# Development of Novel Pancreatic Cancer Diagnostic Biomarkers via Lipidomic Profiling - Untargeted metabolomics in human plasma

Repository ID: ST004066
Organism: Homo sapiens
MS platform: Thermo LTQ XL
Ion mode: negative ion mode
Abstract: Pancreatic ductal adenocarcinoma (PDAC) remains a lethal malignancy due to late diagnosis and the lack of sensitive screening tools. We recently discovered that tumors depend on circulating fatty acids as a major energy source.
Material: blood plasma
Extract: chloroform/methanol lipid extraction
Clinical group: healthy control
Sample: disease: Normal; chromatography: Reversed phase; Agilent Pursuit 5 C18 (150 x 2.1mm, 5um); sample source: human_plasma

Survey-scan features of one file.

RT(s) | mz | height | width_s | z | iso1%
254 | 524.3 | 1.1e5 | 5 | - | -
254 | 436.3 | 9.3e4 | 4 | - | -
256 | 173.1 | 1.3e5 | 16 | - | -
256 | 145.1 | 5.3e4 | 3 | - | -
257 | 554.3 | 1.6e5 | 5 | - | -
257 | 297.2 | 7.6e4 | 6 | - | -
258 | 103.0 | 1.3e5 | 12 | - | -
258 | 360.3 | 8.0e4 | 2 | - | -
259 | 175.0 | 6.1e4 | 9 | - | -
259 | 465.3 | 1.8e5 | 7 | - | -
259 | 316.9 | 7.2e4 | 7 | - | -
259 | 355.3 | 7.0e4 | 7 | - | -
259 | 325.3 | 5.4e4 | 4 | - | -
262 | 327.2 | 2.2e6 | 4 | 1 | 24
262 | 363.2 | 6.2e5 | 4 | 1 | 23
262 | 395.2 | 2.1e5 | 4 | - | -
262 | 365.2 | 2.0e5 | 4 | - | -
262 | 283.2 | 1.2e5 | 4 | - | -
263 | 735.6 | 7.8e4 | 6 | - | -
264 | 659.5 | 1.4e5 | 7 | - | -
266 | 303.2 | 4.4e5 | 5 | 1 | 23
266 | 509.3 | 7.7e4 | 2 | - | -
266 | 660.6 | 6.3e4 | 4 | - | -
268 | 349.3 | 2.5e6 | 3 | 1 | 19
268 | 113.0 | 1.1e6 | 20 | - | -
268 | 181.0 | 2.0e5 | 5 | - | -
268 | 376.3 | 1.8e5 | 3 | - | -
268 | 249.0 | 1.6e5 | 4 | - | -
268 | 479.4 | 1.4e5 | 8 | - | -
269 | 359.3 | 1.2e6 | 4 | 1 | 20
269 | 299.3 | 2.6e5 | 4 | - | -
269 | 313.3 | 2.6e5 | 5 | - | -
270 | 279.2 | 1.4e6 | 4 | 1 | 18
270 | 325.2 | 1.7e5 | 3 | - | -
270 | 363.2 | 2.0e5 | 3 | - | -
271 | 480.3 | 3.2e5 | 4 | - | -
271 | 329.2 | 3.2e5 | 3 | - | -
272 | 568.4 | 1.5e6 | 6 | 1 | 29
272 | 744.4 | 1.1e5 | 3 | - | -
272 | 558.3 | 7.7e4 | 3 | - | -
274 | 250.1 | 4.8e4 | 3 | - | -
275 | 187.1 | 8.3e4 | 9 | - | -
275 | 159.1 | 6.3e4 | 7 | - | -
275 | 465.3 | 7.2e5 | 7 | 1 | 29
275 | 173.1 | 1.5e5 | 9 | - | -
275 | 493.4 | 7.5e4 | 7 | - | -
275 | 145.1 | 6.1e4 | 7 | - | -
275 | 213.0 | 5.7e4 | 9 | - | -
275 | 215.2 | 4.8e4 | 5 | - | -
276 | 229.2 | 6.4e4 | 8 | - | -
276 | 201.1 | 6.1e4 | 8 | - | -
278 | 329.2 | 7.0e4 | 3 | - | -
281 | 299.3 | 2.1e5 | 7 | - | -
281 | 479.3 | 8.8e4 | 4 | - | -
281 | 103.0 | 6.8e4 | 7 | - | -
282 | 363.3 | 3.0e5 | 4 | - | -
282 | 365.3 | 9.9e4 | 2 | - | -
283 | 464.3 | 7.8e4 | 3 | - | -
284 | 373.3 | 1.6e5 | 3 | - | -
284 | 507.4 | 6.4e4 | 8 | - | -
284 | 255.2 | 5.5e5 | 3 | - | -
284 | 327.3 | 3.5e5 | 5 | - | -
284 | 355.3 | 3.0e5 | 10 | - | -
284 | 316.9 | 1.5e5 | 13 | - | -
284 | 313.3 | 1.5e5 | 10 | - | -
284 | 353.3 | 1.0e5 | 10 | - | -
284 | 441.4 | 9.9e4 | 3 | - | -
284 | 367.3 | 9.3e4 | 9 | - | -
284 | 381.3 | 9.2e4 | 10 | - | -
284 | 339.3 | 8.4e4 | 5 | - | -
284 | 297.2 | 8.2e4 | 6 | - | -
284 | 325.3 | 8.1e4 | 4 | - | -
285 | 181.0 | 3.5e5 | 13 | - | -
285 | 249.0 | 3.3e5 | 13 | - | -
285 | 175.0 | 5.9e4 | 5 | - | -
287 | 393.3 | 9.5e4 | 2 | - | -
289 | 331.3 | 1.8e5 | 3 | - | -
289 | 493.3 | 1.4e5 | 5 | - | -
290 | 281.2 | 2.5e6 | 4 | 1 | 18
290 | 327.3 | 4.4e5 | 4 | - | -
290 | 341.3 | 2.7e5 | 12 | - | -
290 | 369.3 | 2.3e5 | 12 | - | -
290 | 383.4 | 1.3e5 | 12 | - | -
290 | 563.5 | 1.2e5 | 2 | - | -
290 | 409.4 | 8.8e4 | 4 | - | -
290 | 317.2 | 1.9e5 | 5 | - | -
290 | 344.3 | 1.2e5 | 2 | - | -
290 | 297.2 | 8.9e4 | 2 | - | -
290 | 139.0 | 8.8e4 | 14 | - | -
291 | 113.0 | 1.5e6 | 12 | - | -
291 | 397.4 | 9.6e4 | 5 | - | -
292 | 393.3 | 2.3e5 | 4 | - | -
292 | 334.3 | 1.6e5 | 3 | - | -
294 | 229.2 | 6.1e4 | 2 | - | -
294 | 257.2 | 4.9e4 | 2 | - | -
294 | 187.1 | 7.4e4 | 6 | - | -
294 | 201.1 | 5.6e4 | 4 | - | -
296 | 103.0 | 1.1e5 | 11 | - | -
296 | 145.1 | 4.6e4 | 3 | - | -
296 | 62.0 | 1.1e5 | 5 | - | -
298 | 377.3 | 2.4e6 | 6 | 1 | 22
298 | 379.3 | 7.4e5 | 6 | 1 | 21
298 | 387.3 | 6.7e5 | 6 | 1 | 21
299 | 404.3 | 4.3e5 | 7 | 1 | 21
300 | 564.3 | 6.0e5 | 5 | 1 | 35
300 | 346.2 | 5.4e5 | 5 | 1 | 19
302 | 187.1 | 6.4e4 | 15 | - | -
305 | 857.5 | 4.6e4 | 3 | - | -
307 | 833.5 | 6.6e4 | 7 | - | -
307 | 145.1 | 5.3e4 | 11 | - | -
307 | 271.2 | 4.7e4 | 13 | - | -
307 | 169.0 | 4.5e4 | 14 | - | -
307 | 173.1 | 1.4e5 | 22 | - | -
307 | 187.1 | 8.1e4 | 13 | - | -
307 | 201.1 | 6.6e4 | 13 | - | -
307 | 159.1 | 5.2e4 | 10 | - | -
307 | 465.3 | 5.0e4 | 8 | - | -
307 | 250.1 | 4.5e4 | 9 | - | -
310 | 91.0 | 7.5e4 | 14 | - | -
310 | 257.2 | 5.9e4 | 13 | - | -
310 | 293.2 | 4.9e4 | 12 | - | -
310 | 215.2 | 4.8e4 | 8 | - | -
312 | 229.2 | 6.5e4 | 13 | - | -
312 | 243.2 | 5.2e4 | 6 | - | -
317 | 319.2 | 8.5e4 | 3 | - | -
319 | 283.3 | 4.6e5 | 5 | 1 | 19
319 | 374.3 | 1.7e5 | 4 | - | -
319 | 367.2 | 1.6e5 | 4 | - | -
319 | 249.0 | 1.6e5 | 8 | - | -
319 | 355.3 | 1.6e5 | 10 | - | -
319 | 383.4 | 1.5e5 | 10 | - | -
319 | 369.3 | 1.5e5 | 15 | - | -
319 | 397.4 | 1.5e5 | 10 | - | -
319 | 370.3 | 1.4e5 | 5 | - | -
319 | 329.3 | 1.1e5 | 5 | - | -
319 | 411.4 | 1.1e5 | 12 | - | -
319 | 341.3 | 8.7e4 | 16 | - | -
320 | 372.3 | 5.0e5 | 5 | 1 | 23
320 | 139.0 | 9.9e4 | 19 | - | -
320 | 353.3 | 8.6e4 | 5 | - | -
320 | 309.3 | 1.3e5 | 3 | - | -
321 | 229.2 | 7.2e4 | 16 | - | -
321 | 285.2 | 6.7e4 | 9 | - | -
321 | 257.2 | 6.5e4 | 12 | - | -
321 | 293.2 | 6.4e4 | 5 | - | -
321 | 299.3 | 6.3e4 | 23 | - | -
321 | 271.2 | 5.8e4 | 13 | - | -
321 | 327.3 | 5.6e4 | 21 | - | -
322 | 173.1 | 9.4e4 | 9 | - | -
322 | 213.0 | 7.5e4 | 437 | - | -
322 | 243.2 | 6.9e4 | 15 | - | -
322 | 313.3 | 5.9e4 | 4 | - | -
323 | 201.1 | 5.6e4 | 8 | - | -
323 | 215.2 | 4.6e4 | 66 | - | -
324 | 187.1 | 6.8e4 | 6 | - | -
327 | 885.5 | 1.9e5 | 10 | 1 | 51
327 | 433.3 | 5.9e4 | 6 | - | -
327 | 447.4 | 5.8e4 | 6 | - | -
327 | 405.3 | 8.7e4 | 6 | - | -
327 | 419.3 | 6.8e4 | 6 | - | -
327 | 187.1 | 6.8e4 | 7 | - | -
327 | 115.2 | 5.6e4 | 6 | - | -
328 | 165.0 | 6.1e4 | 15 | - | -
328 | 62.0 | 6.7e4 | 5 | - | -
330 | 187.1 | 5.5e4 | 24 | - | -
331 | 861.5 | 7.9e4 | 12 | 1 | 55
331 | 201.1 | 3.9e4 | 6 | - | -
338 | 91.0 | 8.9e4 | 13 | - | -
345 | 187.1 | 7.0e4 | 39 | - | -
345 | 229.2 | 6.2e4 | 32 | - | -
345 | 201.1 | 6.2e4 | 54 | - | -
345 | 243.2 | 5.3e4 | 39 | - | -
345 | 293.2 | 4.7e4 | 36 | - | -
345 | 355.3 | 4.5e4 | 6 | - | -
345 | 299.3 | 3.9e4 | 24 | - | -
345 | 425.4 | 3.9e4 | 12 | - | -
345 | 327.3 | 3.2e4 | 5 | - | -
354 | 181.0 | 1.1e5 | 29 | - | -
354 | 249.0 | 1.1e5 | 18 | - | -
354 | 130.0 | 5.4e4 | 19 | - | -
354 | 316.9 | 3.8e4 | 8 | - | -
355 | 103.0 | 7.7e4 | 21 | - | -
356 | 729.6 | 3.7e4 | 4 | - | -
358 | 699.6 | 3.2e4 | 3 | - | -
360 | 383.4 | 2.5e4 | 4 | - | -
360 | 138.0 | 3.1e4 | 8 | - | -
360 | 157.0 | 2.6e4 | 14 | - | -
362 | 719.5 | 1.6e5 | 7 | 1 | 36
364 | 397.4 | 2.9e4 | 7 | - | -
364 | 653.6 | 6.9e4 | 7 | 1 | 50
364 | 643.6 | 5.2e4 | 5 | - | -
369 | 745.5 | 2.0e5 | 7 | 1 | 41
373 | 219.0 | 2.2e4 | 4 | - | -
374 | 187.1 | 6.5e4 | 7 | - | -
374 | 285.2 | 2.4e4 | 8 | - | -
374 | 157.0 | 3.4e4 | 18 | - | -
375 | 173.1 | 1.2e5 | 69 | - | -
375 | 159.1 | 5.2e4 | 68 | - | -
376 | 187.1 | 6.5e4 | 5 | - | -
376 | 145.1 | 5.3e4 | 67 | - | -
376 | 299.3 | 2.2e4 | 6 | - | -
377 | 103.0 | 4.8e4 | 9 | - | -
377 | 130.0 | 3.7e4 | 12 | - | -
382 | 733.5 | 6.7e4 | 7 | 1 | 48
382 | 774.5 | 3.1e4 | 4 | - | -
385 | 187.1 | 5.7e4 | 18 | - | -
385 | 131.1 | 3.5e4 | 40 | - | -
385 | 117.1 | 2.2e4 | 12 | - | -
388 | 800.5 | 3.8e4 | 5 | - | -
389 | 138.0 | 3.2e4 | 35 | - | -
389 | 239.1 | 2.1e4 | 15 | - | -
392 | 250.1 | 9.9e4 | 23 | - | -
392 | 155.0 | 5.1e4 | 20 | - | -
392 | 103.0 | 3.2e4 | 4 | - | -
392 | 129.0 | 3.1e4 | 11 | - | -
393 | 824.5 | 1.3e5 | 8 | 1 | 51
398 | 800.5 | 2.9e4 | 5 | - | -
399 | 826.6 | 3.9e4 | 5 | 1 | 57
402 | 747.6 | 3.5e5 | 7 | 1 | 43
402 | 737.5 | 1.6e4 | 5 | - | -
408 | 850.6 | 9.5e4 | 9 | 1 | 47
411 | 762.5 | 1.4e4 | 3 | - | -
414 | 163.0 | 1.2e4 | 21 | - | -
415 | 776.5 | 1.6e4 | 5 | - | -
416 | 582.5 | 2.5e4 | 6 | - | -
418 | 826.6 | 1.1e5 | 7 | 1 | 51
420 | 111.0 | 2.1e4 | 33 | - | -
425 | 129.0 | 4.8e4 | 25 | - | -
425 | 243.2 | 9.5e3 | 5 | - | -
428 | 802.6 | 1.4e5 | 14 | 1 | 44
432 | 103.0 | 4.6e4 | 34 | - | -
434 | 251.1 | 1.5e4 | 36 | - | -
434 | 746.5 | 1.4e4 | 6 | - | -
436 | 828.6 | 6.4e4 | 20 | 1 | 47
436 | 187.1 | 2.9e4 | 34 | - | -
441 | 772.5 | 4.8e4 | 6 | - | -
441 | 187.1 | 2.9e4 | 6 | - | -
442 | 215.2 | 2.5e4 | 11 | - | -
443 | 722.5 | 2.4e5 | 6 | 1 | 42
443 | 293.2 | 2.5e4 | 9 | - | -
444 | 495.3 | 4.7e4 | 10 | - | -
447 | 91.0 | 5.2e4 | 8 | - | -
447 | 469.3 | 3.8e4 | 9 | - | -
447 | 113.0 | 1.8e6 | 7 | 1 | 2
448 | 748.5 | 2.0e5 | 7 | 1 | 51
448 | 141.0 | 5.0e4 | 10 | - | -
448 | 409.4 | 4.2e4 | 11 | - | -
448 | 257.2 | 3.7e4 | 16 | - | -
448 | 127.0 | 3.6e4 | 11 | - | -
449 | 130.0 | 5.6e4 | 7 | - | -
449 | 395.4 | 4.7e4 | 11 | - | -
449 | 201.1 | 4.1e4 | 22 | - | -
449 | 423.4 | 3.9e4 | 10 | - | -
449 | 139.0 | 3.6e4 | 8 | - | -
449 | 299.3 | 3.4e4 | 14 | - | -
449 | 271.2 | 3.3e4 | 16 | - | -
449 | 229.2 | 4.3e4 | 14 | - | -
449 | 381.4 | 4.3e4 | 11 | - | -
449 | 181.0 | 4.1e4 | 8 | - | -
449 | 243.2 | 4.0e4 | 11 | - | -
449 | 285.2 | 3.1e4 | 15 | - | -
449 | 313.3 | 2.7e4 | 11 | - | -
450 | 157.0 | 4.9e4 | 6 | - | -
450 | 215.2 | 3.3e4 | 11 | - | -
450 | 293.2 | 3.3e4 | 5 | - | -
451 | 193.0 | 2.9e4 | 3 | - | -
452 | 219.0 | 2.3e4 | 4 | - | -
456 | 812.6 | 2.6e4 | 6 | - | -
456 | 117.1 | 1.6e4 | 4 | - | -
457 | 816.6 | 1.7e4 | 4 | - | -
459 | 775.6 | 5.1e4 | 7 | 1 | 50
460 | 163.0 | 1.1e4 | 15 | - | -
462 | 778.6 | 2.5e4 | 6 | - | -
463 | 878.6 | 3.3e4 | 7 | 1 | 53
469 | 804.6 | 1.3e5 | 12 | 1 | 46
476 | 854.6 | 6.6e4 | 9 | 1 | 51
480 | 257.2 | 1.4e4 | 7 | - | -
481 | 243.2 | 1.3e4 | 12 | - | -
482 | 111.0 | 2.7e4 | 45 | - | -
482 | 239.1 | 1.9e4 | 50 | - | -
484 | 250.1 | 9.9e4 | 107 | 1 | 15
491 | 830.6 | 1.2e5 | 18 | 1 | 51
492 | 103.0 | 5.8e4 | 35 | - | -
492 | 129.0 | 4.4e4 | 42 | - | -
494 | 774.5 | 1.8e4 | 5 | - | -
498 | 117.1 | 1.6e4 | 6 | - | -
501 | 249.0 | 3.4e4 | 9 | - | -
501 | 103.0 | 2.0e4 | 8 | - | -
501 | 130.0 | 2.0e4 | 5 | - | -
502 | 157.0 | 2.2e4 | 13 | - | -
503 | 175.0 | 1.6e4 | 6 | - | -
505 | 271.2 | 1.5e4 | 5 | - | -
506 | 750.5 | 4.0e4 | 9 | 1 | 54
511 | 856.6 | 4.6e4 | 12 | - | -
511 | 129.0 | 2.3e4 | 9 | - | -
513 | 857.6 | 2.8e4 | 10 | - | -
513 | 138.0 | 2.8e4 | 116 | - | -
513 | 239.1 | 2.0e4 | 14 | - | -
517 | 219.0 | 2.4e4 | 59 | - | -
523 | 249.0 | 6.8e4 | 14 | - | -
523 | 175.0 | 2.9e4 | 12 | - | -
523 | 243.2 | 2.7e4 | 48 | - | -
523 | 257.2 | 2.5e4 | 39 | - | -
523 | 293.2 | 2.2e4 | 15 | - | -
523 | 187.1 | 5.7e4 | 46 | - | -
523 | 159.1 | 4.5e4 | 38 | - | -
523 | 271.2 | 2.2e4 | 11 | - | -
524 | 113.0 | 5.7e5 | 31 | - | -
524 | 173.1 | 1.1e5 | 47 | - | -
524 | 103.0 | 4.9e4 | 13 | - | -
524 | 145.1 | 4.8e4 | 52 | - | -
524 | 130.0 | 4.5e4 | 12 | - | -
524 | 201.1 | 4.3e4 | 46 | - | -
524 | 157.0 | 3.4e4 | 21 | - | -
524 | 215.2 | 3.0e4 | 47 | - | -
524 | 131.1 | 3.0e4 | 53 | - | -
525 | 181.0 | 8.7e4 | 18 | - | -
530 | 803.6 | 6.4e4 | 10 | 1 | 48
542 | 832.6 | 5.0e4 | 14 | 1 | 50
542 | 829.6 | 4.4e4 | 19 | 1 | 56
542 | 239.1 | 2.1e4 | 22 | - | -
543 | 129.0 | 2.4e4 | 23 | - | -
549 | 855.7 | 5.0e4 | 13 | 1 | 53
549 | 91.0 | 3.6e4 | 44 | - | -
549 | 111.0 | 2.4e4 | 14 | - | -
560 | 257.2 | 2.6e4 | 60 | - | -
560 | 229.2 | 4.1e4 | 64 | - | -
560 | 157.0 | 4.0e4 | 63 | - | -
560 | 215.2 | 3.6e4 | 66 | - | -
560 | 139.0 | 2.4e4 | 35 | - | -
560 | 293.2 | 2.4e4 | 43 | - | -
561 | 243.2 | 3.1e4 | 56 | - | -
561 | 271.2 | 2.4e4 | 11 | - | -
563 | 201.1 | 4.6e4 | 66 | - | -
570 | 105.0 | 2.7e4 | 4 | - | -
585 | 113.0 | 7.9e5 | 66 | - | -
585 | 91.0 | 3.2e4 | 8 | - | -
597 | 187.1 | 5.5e4 | 27 | - | -
603 | 249.0 | 1.4e5 | 59 | - | -
603 | 175.0 | 4.1e4 | 36 | - | -
608 | 181.0 | 1.4e5 | 60 | - | -
608 | 316.9 | 5.5e4 | 39 | - | -
608 | 238.9 | 4.0e4 | 33 | - | -
608 | 170.9 | 2.4e4 | 14 | - | -
609 | 103.0 | 1.0e5 | 34 | - | -
609 | 130.0 | 9.7e4 | 34 | - | -
609 | 105.0 | 3.5e4 | 31 | - | -
612 | 243.2 | 2.3e4 | 9 | - | -
621 | 831.7 | 7.1e4 | 16 | 1 | 50
621 | 91.0 | 4.5e4 | 14 | - | -
621 | 139.0 | 1.5e4 | 10 | - | -
624 | 857.7 | 7.0e4 | 16 | 1 | 53
625 | 129.0 | 2.3e4 | 12 | - | -
625 | 111.0 | 1.9e4 | 11 | - | -
634 | 243.2 | 2.5e4 | 17 | - | -
634 | 257.2 | 2.3e4 | 12 | - | -
638 | 215.2 | 2.4e4 | 23 | - | -
638 | 131.1 | 2.0e4 | 32 | - | -
638 | 293.2 | 1.9e4 | 8 | - | -
644 | 858.7 | 2.4e4 | 9 | - | -
650 | 666.6 | 6.4e4 | 12 | 1 | 44
650 | 692.6 | 4.0e4 | 11 | - | -
650 | 656.6 | 2.7e4 | 7 | - | -
650 | 138.0 | 2.4e4 | 49 | - | -
658 | 139.0 | 2.3e4 | 29 | - | -
661 | 157.0 | 3.3e4 | 119 | - | -
661 | 257.2 | 2.2e4 | 5 | - | -
662 | 243.2 | 2.2e4 | 12 | - | -
670 | 170.9 | 2.6e4 | 27 | - | -
672 | 692.6 | 2.8e4 | 7 | - | -
672 | 306.9 | 2.1e4 | 8 | - | -
680 | 257.2 | 2.5e4 | 8 | - | -
681 | 215.2 | 2.8e4 | 48 | - | -
681 | 138.0 | 2.8e4 | 8 | - | -
684 | 845.7 | 2.5e4 | 9 | - | -
684 | 243.2 | 2.4e4 | 21 | - | -
706 | 249.0 | 1.8e5 | 93 | - | -
706 | 103.0 | 1.3e5 | 51 | - | -
706 | 130.0 | 1.2e5 | 49 | - | -
706 | 316.9 | 7.5e4 | 50 | - | -
706 | 238.9 | 5.8e4 | 51 | - | -
706 | 105.0 | 4.3e4 | 50 | - | -
706 | 227.0 | 4.1e4 | 84 | - | -
706 | 306.9 | 2.9e4 | 28 | - | -
706 | 139.0 | 2.7e4 | 27 | - | -
711 | 680.6 | 2.8e4 | 6 | - | -
720 | 242.9 | 3.9e4 | 87 | - | -
733 | 170.9 | 3.1e4 | 51 | - | -
733 | 306.9 | 2.6e4 | 8 | - | -
733 | 139.0 | 2.6e4 | 26 | - | -
748 | 91.0 | 3.3e4 | 5 | - | -
749 | 859.7 | 5.7e4 | 16 | 1 | 53
749 | 271.2 | 2.1e4 | 9 | - | -
756 | 243.2 | 2.7e4 | 12 | - | -
756 | 257.2 | 2.5e4 | 26 | - | -
758 | 159.1 | 3.2e4 | 22 | - | -
758 | 215.2 | 2.8e4 | 32 | - | -
758 | 138.0 | 2.6e4 | 19 | - | -
770 | 139.0 | 2.3e4 | 10 | - | -
776 | 157.0 | 2.6e4 | 26 | - | -
